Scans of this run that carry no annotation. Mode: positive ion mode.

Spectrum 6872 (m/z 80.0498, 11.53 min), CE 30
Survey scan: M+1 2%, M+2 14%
53.003 Th, 53 / 53.039 Th, 16 / 53.998 Th, 9 / 54.006 Th, 2 / 54.034 Th, 14 / 62.991 Th, 1 / 65.039 Th, 2 / 66.047 Th, 1 / 80.050 Th, 100.

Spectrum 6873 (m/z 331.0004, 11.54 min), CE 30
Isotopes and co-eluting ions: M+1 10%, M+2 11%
98.984 Th, 100 / 100.988 Th, 2 / 116.995 Th, 3 / 174.991 Th, 7 / 176.988 Th, 14 / 252.996 Th, 3.

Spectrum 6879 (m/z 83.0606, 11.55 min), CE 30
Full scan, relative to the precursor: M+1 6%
50.906 Th, 10 / 53.003 Th, 46 / 55.055 Th, 18 / 56.050 Th, 100 / 68.058 Th, 100 / 83.061 Th, 43.

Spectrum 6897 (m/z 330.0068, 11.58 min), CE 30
95.086 Th, 2 / 98.984 Th, 100 / 116.995 Th, 3 / 174.991 Th, 8 / 176.988 Th, 12 / 184.073 Th, 4 / 226.252 Th, 4 / 252.996 Th, 3 / 284.239 Th, 2.

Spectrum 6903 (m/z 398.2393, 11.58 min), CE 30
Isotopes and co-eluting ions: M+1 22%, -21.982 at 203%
398.130 Th, 1 / 398.240 Th, 100 / 398.349 Th, 1.

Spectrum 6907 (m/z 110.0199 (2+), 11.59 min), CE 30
77.999 Th, 9 / 86.506 Th, 3 / 87.004 Th, 100 / 87.506 Th, 5 / 88.004 Th, 33 / 96.009 Th, 19 / 97.010 Th, 30 / 98.512 Th, 18 / 99.512 Th, 8 / 106.015 Th, 3 / 108.517 Th, 2 / 113.964 Th, 24 / 115.964 Th, 8 / 116.972 Th, 3 / 131.974 Th, 14 / 133.974 Th, 5 / 154.990 Th, 2.

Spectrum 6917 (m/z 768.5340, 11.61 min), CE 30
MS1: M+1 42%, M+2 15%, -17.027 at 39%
86.097 Th, 5 / 184.073 Th, 52 / 376.258 Th, 100 / 377.261 Th, 14 / 393.284 Th, 3 / 394.267 Th, 3 / 627.531 Th, 4.

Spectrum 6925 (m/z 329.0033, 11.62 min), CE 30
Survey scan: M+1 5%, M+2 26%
57.070 Th, 3 / 81.070 Th, 2 / 83.086 Th, 2 / 86.097 Th, 5 / 95.086 Th, 3 / 98.984 Th, 100 / 116.995 Th, 3 / 125.000 Th, 4 / 174.991 Th, 14 / 176.988 Th, 7 / 184.073 Th, 42 / 185.076 Th, 2 / 226.252 Th, 3 / 236.236 Th, 9 / 252.996 Th, 3 / 264.267 Th, 15 / 265.272 Th, 2.

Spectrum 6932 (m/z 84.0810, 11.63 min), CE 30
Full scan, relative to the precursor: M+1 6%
53.003 Th, 25 / 56.050 Th, 100 / 67.055 Th, 6 / 67.899 Th, 50 / 67.903 Th, 26 / 84.081 Th, 26.

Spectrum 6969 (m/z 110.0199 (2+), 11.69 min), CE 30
77.999 Th, 7 / 86.506 Th, 4 / 87.004 Th, 100 / 87.506 Th, 5 / 88.004 Th, 24 / 89.507 Th, 3 / 96.009 Th, 15 / 97.010 Th, 27 / 98.512 Th, 19 / 99.512 Th, 6 / 106.015 Th, 3 / 108.517 Th, 2 / 113.964 Th, 24 / 115.964 Th, 7 / 116.972 Th, 2 / 131.974 Th, 16 / 133.974 Th, 4 / 154.989 Th, 3.

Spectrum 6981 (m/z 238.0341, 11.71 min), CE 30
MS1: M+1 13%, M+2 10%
167.993 Th, 91 / 168.996 Th, 5 / 238.034 Th, 100.

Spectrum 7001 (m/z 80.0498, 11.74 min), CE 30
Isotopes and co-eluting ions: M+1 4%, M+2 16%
52.019 Th, 1 / 53.003 Th, 53 / 53.039 Th, 14 / 53.998 Th, 9 / 54.006 Th, 2 / 54.034 Th, 16 / 65.039 Th, 2 / 80.050 Th, 100.

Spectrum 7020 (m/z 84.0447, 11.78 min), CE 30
53.003 Th, 4 / 53.946 Th, 1 / 56.050 Th, 23 / 84.045 Th, 100.

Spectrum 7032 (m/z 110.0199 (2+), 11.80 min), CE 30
77.999 Th, 8 / 87.004 Th, 100 / 87.506 Th, 5 / 88.004 Th, 8 / 89.507 Th, 2 / 96.009 Th, 18 / 97.010 Th, 7 / 98.512 Th, 17 / 113.964 Th, 24 / 115.964 Th, 2 / 131.974 Th, 14 / 154.990 Th, 2.

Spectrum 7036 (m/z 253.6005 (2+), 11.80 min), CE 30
57.071 Th, 22 / 69.071 Th, 19 / 81.070 Th, 29 / 83.086 Th, 18 / 95.086 Th, 25 / 97.101 Th, 13 / 109.101 Th, 14 / 121.101 Th, 13 / 123.117 Th, 10 / 198.127 Th, 13 / 213.955 Th, 100 / 226.939 Th, 40 / 244.950 Th, 14 / 269.981 Th, 26 / 389.117 Th, 12 / 407.125 Th, 15 / 445.142 Th, 28 / 463.154 Th, 30.

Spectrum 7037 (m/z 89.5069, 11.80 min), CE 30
55.055 Th, 3 / 61.029 Th, 23 / 70.065 Th, 2 / 72.045 Th, 38 / 72.081 Th, 75 / 72.938 Th, 17 / 77.999 Th, 7 / 87.004 Th, 100.

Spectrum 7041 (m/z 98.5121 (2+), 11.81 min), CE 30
55.018 Th, 2 / 55.055 Th, 11 / 56.943 Th, 3 / 57.034 Th, 3 / 57.071 Th, 2 / 67.899 Th, 24 / 70.066 Th, 13 / 72.045 Th, 2 / 79.055 Th, 28 / 81.070 Th, 100 / 96.842 Th, 11 / 100.076 Th, 8 / 120.213 Th, 2.

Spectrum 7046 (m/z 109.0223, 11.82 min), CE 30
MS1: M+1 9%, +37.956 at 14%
77.999 Th, 9 / 86.007 Th, 9 / 87.004 Th, 100 / 96.009 Th, 17.

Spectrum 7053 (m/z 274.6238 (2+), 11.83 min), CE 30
69.070 Th, 25 / 81.070 Th, 23 / 86.097 Th, 25 / 95.086 Th, 17 / 104.107 Th, 23 / 121.101 Th, 18 / 156.518 Th, 19 / 165.523 Th, 17 / 184.073 Th, 31 / 240.098 Th, 100 / 252.955 Th, 19 / 256.002 Th, 74 / 265.619 Th, 25 / 274.624 Th, 100 / 309.150 Th, 29 / 312.028 Th, 40 / 327.160 Th, 46 / 330.039 Th, 27.

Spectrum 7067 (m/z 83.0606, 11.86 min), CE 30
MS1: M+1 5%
53.003 Th, 30 / 55.055 Th, 12 / 56.050 Th, 100 / 68.057 Th, 74 / 83.061 Th, 67.

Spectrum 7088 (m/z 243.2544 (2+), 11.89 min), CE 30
57.070 Th, 81 / 62.061 Th, 17 / 67.718 Th, 5 / 71.086 Th, 47 / 85.101 Th, 19 / 88.076 Th, 27 / 212.236 Th, 5 / 228.231 Th, 4 / 230.247 Th, 32 / 231.250 Th, 4 / 234.250 Th, 5 / 240.267 Th, 4 / 243.255 Th, 20 / 256.262 Th, 100 / 257.266 Th, 15 / 299.304 Th, 16 / 317.315 Th, 71 / 318.318 Th, 12.

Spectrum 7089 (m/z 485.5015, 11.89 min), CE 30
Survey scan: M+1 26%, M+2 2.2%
88.076 Th, 3 / 102.091 Th, 3 / 228.231 Th, 4 / 256.262 Th, 100 / 257.266 Th, 11 / 284.293 Th, 4 / 485.502 Th, 19.

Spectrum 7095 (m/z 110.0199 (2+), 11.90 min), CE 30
66.491 Th, 2 / 77.999 Th, 7 / 86.506 Th, 4 / 87.004 Th, 100 / 87.506 Th, 4 / 88.004 Th, 17 / 89.507 Th, 3 / 96.009 Th, 17 / 97.010 Th, 18 / 98.512 Th, 19 / 99.512 Th, 5 / 106.015 Th, 2 / 113.964 Th, 24 / 115.964 Th, 5 / 131.974 Th, 15 / 133.974 Th, 3.

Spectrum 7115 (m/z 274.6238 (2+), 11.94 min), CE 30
69.070 Th, 22 / 81.070 Th, 22 / 83.086 Th, 26 / 86.097 Th, 28 / 95.086 Th, 19 / 104.107 Th, 22 / 156.518 Th, 14 / 165.523 Th, 16 / 184.072 Th, 28 / 240.098 Th, 80 / 252.955 Th, 18 / 256.002 Th, 56 / 265.619 Th, 25 / 274.624 Th, 100 / 309.149 Th, 15 / 312.028 Th, 44 / 327.160 Th, 33 / 330.038 Th, 20.

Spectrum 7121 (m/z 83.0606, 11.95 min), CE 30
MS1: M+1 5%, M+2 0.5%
53.003 Th, 14 / 55.055 Th, 15 / 56.050 Th, 89 / 68.058 Th, 75 / 83.061 Th, 100.

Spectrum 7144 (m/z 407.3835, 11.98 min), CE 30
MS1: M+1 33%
86.097 Th, 2 / 125.000 Th, 1 / 184.073 Th, 1 / 195.122 Th, 1 / 295.259 Th, 2 / 335.165 Th, 1 / 337.182 Th, 1 / 351.321 Th, 10 / 352.325 Th, 2 / 355.191 Th, 1 / 407.384 Th, 100.

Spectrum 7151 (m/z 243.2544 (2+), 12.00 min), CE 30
57.070 Th, 79 / 62.061 Th, 9 / 67.637 Th, 9 / 71.086 Th, 49 / 81.070 Th, 9 / 85.101 Th, 21 / 88.076 Th, 26 / 95.086 Th, 10 / 163.147 Th, 11 / 209.152 Th, 10 / 226.179 Th, 13 / 230.247 Th, 31 / 243.254 Th, 24 / 256.262 Th, 100 / 257.266 Th, 15 / 299.304 Th, 14 / 317.315 Th, 69 / 318.317 Th, 12.

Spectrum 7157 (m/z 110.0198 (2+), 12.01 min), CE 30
66.491 Th, 2 / 77.999 Th, 7 / 86.506 Th, 3 / 87.004 Th, 100 / 87.506 Th, 5 / 88.004 Th, 12 / 89.507 Th, 2 / 96.009 Th, 15 / 97.010 Th, 9 / 98.512 Th, 17 / 99.512 Th, 3 / 110.020 Th, 2 / 113.964 Th, 25 / 115.964 Th, 2 / 131.974 Th, 14.

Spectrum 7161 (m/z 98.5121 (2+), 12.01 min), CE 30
53.039 Th, 5 / 55.055 Th, 12 / 57.034 Th, 3 / 67.572 Th, 20 / 70.066 Th, 12 / 71.049 Th, 5 / 71.061 Th, 2 / 72.045 Th, 3 / 79.055 Th, 28 / 81.070 Th, 100 / 96.844 Th, 7 / 100.039 Th, 3 / 100.076 Th, 7.

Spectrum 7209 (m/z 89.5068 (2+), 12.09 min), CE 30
55.055 Th, 3 / 61.029 Th, 25 / 70.066 Th, 4 / 71.069 Th, 2 / 72.045 Th, 41 / 72.081 Th, 100 / 72.938 Th, 4 / 87.004 Th, 21 / 87.506 Th, 2 / 91.054 Th, 4 / 96.840 Th, 2 / 98.512 Th, 5 / 108.958 Th, 3 / 113.964 Th, 28 / 131.974 Th, 22 / 154.989 Th, 4.

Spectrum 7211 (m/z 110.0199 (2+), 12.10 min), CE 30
66.491 Th, 2 / 77.999 Th, 8 / 86.506 Th, 3 / 87.004 Th, 100 / 87.506 Th, 5 / 88.004 Th, 14 / 89.507 Th, 2 / 96.009 Th, 16 / 97.010 Th, 13 / 98.512 Th, 17 / 99.512 Th, 3 / 113.964 Th, 25 / 115.964 Th, 4 / 131.974 Th, 14 / 133.974 Th, 2.

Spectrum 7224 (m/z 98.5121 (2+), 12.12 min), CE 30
53.039 Th, 4 / 55.018 Th, 2 / 55.055 Th, 11 / 56.050 Th, 2 / 57.034 Th, 3 / 57.045 Th, 3 / 58.066 Th, 2 / 69.075 Th, 10 / 70.066 Th, 18 / 72.045 Th, 2 / 79.055 Th, 24 / 81.070 Th, 100 / 100.076 Th, 12.

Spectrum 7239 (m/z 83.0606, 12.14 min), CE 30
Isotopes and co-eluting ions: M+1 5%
54.588 Th, 4 / 55.055 Th, 8 / 56.050 Th, 43 / 57.265 Th, 4 / 57.470 Th, 4 / 67.609 Th, 67 / 67.695 Th, 4 / 83.061 Th, 100.

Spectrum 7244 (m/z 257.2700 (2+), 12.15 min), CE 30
57.071 Th, 100 / 71.086 Th, 62 / 85.101 Th, 32 / 88.076 Th, 32 / 147.116 Th, 6 / 161.132 Th, 6 / 230.247 Th, 22 / 240.267 Th, 5 / 248.265 Th, 8 / 257.269 Th, 64 / 284.293 Th, 62 / 285.297 Th, 10 / 299.304 Th, 10 / 317.315 Th, 51 / 318.318 Th, 8 / 327.335 Th, 8 / 345.346 Th, 46 / 346.348 Th, 10.

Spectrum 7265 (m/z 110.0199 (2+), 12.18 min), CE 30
66.491 Th, 2 / 77.999 Th, 7 / 86.506 Th, 3 / 87.004 Th, 100 / 87.506 Th, 5 / 88.004 Th, 17 / 89.507 Th, 2 / 96.009 Th, 18 / 97.010 Th, 17 / 98.512 Th, 23 / 99.512 Th, 5 / 110.020 Th, 2 / 113.964 Th, 24 / 115.964 Th, 4 / 131.974 Th, 15 / 133.974 Th, 2.

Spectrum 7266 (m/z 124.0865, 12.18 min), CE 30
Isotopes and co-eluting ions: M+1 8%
83.061 Th, 6 / 124.087 Th, 100.

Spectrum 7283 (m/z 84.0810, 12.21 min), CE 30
53.003 Th, 13 / 56.050 Th, 100 / 84.081 Th, 47.

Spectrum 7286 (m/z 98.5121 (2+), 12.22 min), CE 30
53.039 Th, 8 / 55.055 Th, 22 / 56.887 Th, 4 / 57.070 Th, 4 / 65.777 Th, 4 / 69.345 Th, 13 / 70.066 Th, 35 / 70.244 Th, 4 / 71.050 Th, 4 / 71.061 Th, 4 / 72.045 Th, 4 / 72.886 Th, 4 / 79.055 Th, 40 / 81.070 Th, 100 / 100.039 Th, 4 / 100.076 Th, 24 / 108.964 Th, 4 / 111.108 Th, 4.

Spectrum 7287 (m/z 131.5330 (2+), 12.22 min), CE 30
51.020 Th, 2 / 58.066 Th, 4 / 60.081 Th, 3 / 61.664 Th, 2 / 63.131 Th, 2 / 69.070 Th, 3 / 70.408 Th, 4 / 85.048 Th, 12 / 86.097 Th, 100 / 88.004 Th, 10 / 90.055 Th, 20 / 97.009 Th, 10 / 99.512 Th, 12 / 114.091 Th, 3 / 126.128 Th, 2 / 133.076 Th, 74 / 151.708 Th, 2 / 247.856 Th, 3.

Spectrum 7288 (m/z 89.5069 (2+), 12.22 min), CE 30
55.055 Th, 5 / 57.826 Th, 3 / 61.029 Th, 14 / 64.191 Th, 2 / 70.065 Th, 5 / 72.045 Th, 57 / 72.081 Th, 100 / 73.065 Th, 4 / 74.817 Th, 3 / 81.056 Th, 3 / 87.004 Th, 14 / 96.839 Th, 20 / 96.846 Th, 13 / 108.958 Th, 3 / 113.964 Th, 28 / 131.974 Th, 5 / 132.185 Th, 3 / 154.989 Th, 3.

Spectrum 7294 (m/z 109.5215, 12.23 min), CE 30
77.999 Th, 7 / 86.007 Th, 4 / 87.004 Th, 100 / 88.004 Th, 2 / 96.009 Th, 17 / 97.010 Th, 3.

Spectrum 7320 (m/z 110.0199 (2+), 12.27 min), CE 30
77.999 Th, 8 / 86.506 Th, 3 / 87.004 Th, 100 / 87.506 Th, 5 / 88.004 Th, 13 / 89.507 Th, 3 / 96.009 Th, 18 / 97.010 Th, 12 / 98.512 Th, 21 / 99.512 Th, 4 / 110.020 Th, 3 / 113.964 Th, 25 / 115.964 Th, 3 / 131.974 Th, 14 / 154.989 Th, 2.

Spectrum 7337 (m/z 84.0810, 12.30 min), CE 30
53.003 Th, 14 / 56.050 Th, 100 / 73.056 Th, 6 / 84.081 Th, 71.

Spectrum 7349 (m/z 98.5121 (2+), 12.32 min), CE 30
53.039 Th, 6 / 55.018 Th, 4 / 55.055 Th, 18 / 56.050 Th, 6 / 57.034 Th, 4 / 57.045 Th, 4 / 65.651 Th, 3 / 69.034 Th, 3 / 70.066 Th, 36 / 71.049 Th, 5 / 71.061 Th, 5 / 72.045 Th, 4 / 79.055 Th, 32 / 81.070 Th, 100 / 82.029 Th, 5 / 83.049 Th, 3 / 96.842 Th, 31 / 100.076 Th, 35.

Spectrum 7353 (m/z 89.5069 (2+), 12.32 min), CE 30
55.055 Th, 7 / 61.029 Th, 7 / 70.066 Th, 7 / 72.045 Th, 42 / 72.081 Th, 100 / 72.938 Th, 3 / 87.005 Th, 12 / 91.054 Th, 4 / 113.964 Th, 11 / 131.974 Th, 8.

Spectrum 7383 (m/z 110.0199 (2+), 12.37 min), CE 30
77.999 Th, 8 / 87.004 Th, 100 / 87.506 Th, 4 / 88.004 Th, 7 / 89.507 Th, 2 / 96.009 Th, 16 / 97.010 Th, 6 / 98.512 Th, 19 / 99.512 Th, 3 / 110.020 Th, 2 / 113.964 Th, 23 / 131.974 Th, 14 / 154.990 Th, 3.

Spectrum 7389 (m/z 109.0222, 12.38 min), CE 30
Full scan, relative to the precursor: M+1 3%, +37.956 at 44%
77.999 Th, 9 / 86.007 Th, 9 / 87.004 Th, 100 / 96.009 Th, 18.

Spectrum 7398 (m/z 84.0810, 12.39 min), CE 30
56.050 Th, 100 / 56.921 Th, 6 / 71.039 Th, 10 / 72.983 Th, 7 / 81.929 Th, 7 / 84.081 Th, 72.

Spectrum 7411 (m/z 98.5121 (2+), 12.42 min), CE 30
53.039 Th, 9 / 55.055 Th, 14 / 56.050 Th, 11 / 70.066 Th, 47 / 70.076 Th, 16 / 72.044 Th, 9 / 76.360 Th, 8 / 79.055 Th, 18 / 81.070 Th, 100 / 100.076 Th, 59 / 143.199 Th, 9 / 194.530 Th, 9.

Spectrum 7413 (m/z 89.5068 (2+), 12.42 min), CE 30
55.055 Th, 5 / 67.966 Th, 3 / 70.065 Th, 6 / 72.045 Th, 44 / 72.081 Th, 100 / 84.633 Th, 3 / 87.004 Th, 12 / 96.838 Th, 14 / 96.845 Th, 15 / 100.195 Th, 3 / 113.964 Th, 12 / 131.974 Th, 5.

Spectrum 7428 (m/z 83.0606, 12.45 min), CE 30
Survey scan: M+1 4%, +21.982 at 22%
55.055 Th, 2 / 56.050 Th, 12 / 83.061 Th, 100.

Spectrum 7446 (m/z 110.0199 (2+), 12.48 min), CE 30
66.491 Th, 3 / 67.728 Th, 4 / 77.999 Th, 9 / 87.004 Th, 100 / 87.506 Th, 5 / 88.004 Th, 6 / 89.507 Th, 2 / 96.009 Th, 17 / 96.842 Th, 2 / 97.010 Th, 7 / 98.512 Th, 24 / 99.512 Th, 3 / 110.020 Th, 3 / 113.964 Th, 25 / 131.974 Th, 14 / 154.990 Th, 3.

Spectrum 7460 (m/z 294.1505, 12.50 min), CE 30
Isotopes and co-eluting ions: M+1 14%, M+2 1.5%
57.070 Th, 1 / 178.031 Th, 1 / 192.083 Th, 1 / 220.078 Th, 9 / 221.082 Th, 1 / 234.093 Th, 1 / 261.117 Th, 2 / 276.140 Th, 21 / 277.144 Th, 3 / 294.151 Th, 100.

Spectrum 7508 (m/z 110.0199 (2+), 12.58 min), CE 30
66.491 Th, 2 / 77.999 Th, 10 / 87.004 Th, 100 / 87.506 Th, 5 / 88.004 Th, 8 / 89.507 Th, 4 / 96.009 Th, 16 / 97.010 Th, 5 / 98.512 Th, 25 / 99.512 Th, 3 / 110.020 Th, 4 / 113.964 Th, 24 / 115.964 Th, 2 / 131.974 Th, 15 / 154.990 Th, 3.

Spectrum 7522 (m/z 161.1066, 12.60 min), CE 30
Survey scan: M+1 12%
146.083 Th, 2 / 161.107 Th, 100.

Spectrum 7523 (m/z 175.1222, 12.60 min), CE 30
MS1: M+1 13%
146.083 Th, 3 / 175.122 Th, 100.

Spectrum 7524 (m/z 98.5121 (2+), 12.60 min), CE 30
53.039 Th, 10 / 55.055 Th, 12 / 57.045 Th, 13 / 58.029 Th, 9 / 61.217 Th, 6 / 69.033 Th, 6 / 69.058 Th, 6 / 70.066 Th, 55 / 71.038 Th, 7 / 71.061 Th, 9 / 72.045 Th, 7 / 79.054 Th, 24 / 81.070 Th, 88 / 82.029 Th, 8 / 82.065 Th, 7 / 94.433 Th, 5 / 100.076 Th, 100 / 144.789 Th, 7.

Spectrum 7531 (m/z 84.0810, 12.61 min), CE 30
52.058 Th, 5 / 53.003 Th, 10 / 56.050 Th, 88 / 69.058 Th, 9 / 84.081 Th, 100.

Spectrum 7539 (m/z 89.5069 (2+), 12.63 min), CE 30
55.055 Th, 10 / 61.029 Th, 3 / 69.499 Th, 7 / 70.065 Th, 3 / 71.069 Th, 3 / 72.045 Th, 50 / 72.081 Th, 100 / 73.065 Th, 3 / 87.004 Th, 8 / 91.054 Th, 4 / 113.963 Th, 2 / 131.974 Th, 3.

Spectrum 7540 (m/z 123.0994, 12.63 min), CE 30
80.050 Th, 2 / 83.061 Th, 15 / 123.100 Th, 100.

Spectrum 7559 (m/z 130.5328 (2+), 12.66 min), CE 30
56.050 Th, 3 / 57.071 Th, 40 / 69.204 Th, 11 / 74.097 Th, 43 / 82.053 Th, 14 / 84.045 Th, 100 / 84.081 Th, 41 / 85.048 Th, 12 / 86.097 Th, 23 / 88.112 Th, 4 / 90.055 Th, 11 / 97.010 Th, 10 / 99.512 Th, 4 / 107.517 Th, 20 / 111.020 Th, 4 / 132.077 Th, 4 / 132.102 Th, 21 / 146.961 Th, 5.

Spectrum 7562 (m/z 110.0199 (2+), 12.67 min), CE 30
77.999 Th, 8 / 87.004 Th, 100 / 87.506 Th, 4 / 88.004 Th, 4 / 89.507 Th, 3 / 96.009 Th, 16 / 97.010 Th, 5 / 98.512 Th, 23 / 110.020 Th, 2 / 113.964 Th, 24 / 131.974 Th, 13 / 154.990 Th, 2.

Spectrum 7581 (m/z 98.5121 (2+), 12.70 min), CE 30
50.076 Th, 42 / 50.171 Th, 51 / 55.156 Th, 42 / 56.943 Th, 43 / 69.265 Th, 86 / 69.268 Th, 100 / 70.019 Th, 42 / 72.241 Th, 35 / 78.732 Th, 42 / 87.096 Th, 41 / 125.579 Th, 38.

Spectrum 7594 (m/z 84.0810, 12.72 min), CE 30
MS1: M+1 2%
53.003 Th, 18 / 56.050 Th, 95 / 58.945 Th, 4 / 69.058 Th, 6 / 84.081 Th, 100.

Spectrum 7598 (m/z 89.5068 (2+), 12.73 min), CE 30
56.299 Th, 9 / 62.043 Th, 8 / 68.054 Th, 100 / 72.045 Th, 15 / 72.081 Th, 89 / 72.937 Th, 18 / 76.286 Th, 10 / 78.318 Th, 8 / 87.004 Th, 95 / 96.010 Th, 12 / 96.838 Th, 17 / 96.844 Th, 37 / 113.964 Th, 95 / 131.974 Th, 40 / 154.990 Th, 13.

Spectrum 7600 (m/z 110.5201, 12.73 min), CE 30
77.999 Th, 8 / 87.004 Th, 100 / 88.004 Th, 5 / 96.009 Th, 17 / 97.010 Th, 6.

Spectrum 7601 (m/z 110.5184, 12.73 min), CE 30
77.999 Th, 8 / 87.004 Th, 100 / 88.004 Th, 7 / 96.009 Th, 16 / 97.010 Th, 5.

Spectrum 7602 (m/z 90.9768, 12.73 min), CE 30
51.956 Th, 52 / 62.982 Th, 94 / 65.039 Th, 100.

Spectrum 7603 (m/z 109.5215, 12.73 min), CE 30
77.999 Th, 9 / 86.007 Th, 5 / 87.004 Th, 100 / 96.009 Th, 18.

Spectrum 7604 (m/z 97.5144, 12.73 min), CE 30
56.943 Th, 8 / 67.787 Th, 100.

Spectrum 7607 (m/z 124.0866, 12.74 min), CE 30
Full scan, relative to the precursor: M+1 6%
83.061 Th, 6 / 124.087 Th, 100.

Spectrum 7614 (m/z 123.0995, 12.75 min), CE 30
71.037 Th, 1 / 80.050 Th, 2 / 82.065 Th, 1 / 83.061 Th, 16 / 123.100 Th, 100.

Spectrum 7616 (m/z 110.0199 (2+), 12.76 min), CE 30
66.491 Th, 2 / 77.999 Th, 9 / 87.004 Th, 100 / 87.506 Th, 3 / 88.004 Th, 7 / 89.507 Th, 3 / 96.009 Th, 19 / 97.010 Th, 4 / 98.512 Th, 21 / 110.020 Th, 3 / 113.964 Th, 25 / 131.974 Th, 15 / 154.990 Th, 3.

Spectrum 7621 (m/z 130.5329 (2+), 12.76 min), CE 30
57.070 Th, 39 / 68.248 Th, 30 / 74.097 Th, 47 / 82.053 Th, 14 / 84.045 Th, 100 / 84.081 Th, 46 / 85.048 Th, 5 / 86.097 Th, 16 / 88.005 Th, 7 / 90.055 Th, 16 / 96.842 Th, 13 / 97.010 Th, 4 / 99.512 Th, 5 / 107.517 Th, 20 / 119.025 Th, 4 / 128.951 Th, 5 / 132.067 Th, 4 / 132.102 Th, 21.

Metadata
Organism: Homo sapiens
Treatment: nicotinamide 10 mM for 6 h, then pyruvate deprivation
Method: positive mode, HSS T3 reversed phase
Time: 72 h pyruvate deprivation
Strain: RKO
Material: colorectal cancer cells
Run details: genotype: wild-type
Project: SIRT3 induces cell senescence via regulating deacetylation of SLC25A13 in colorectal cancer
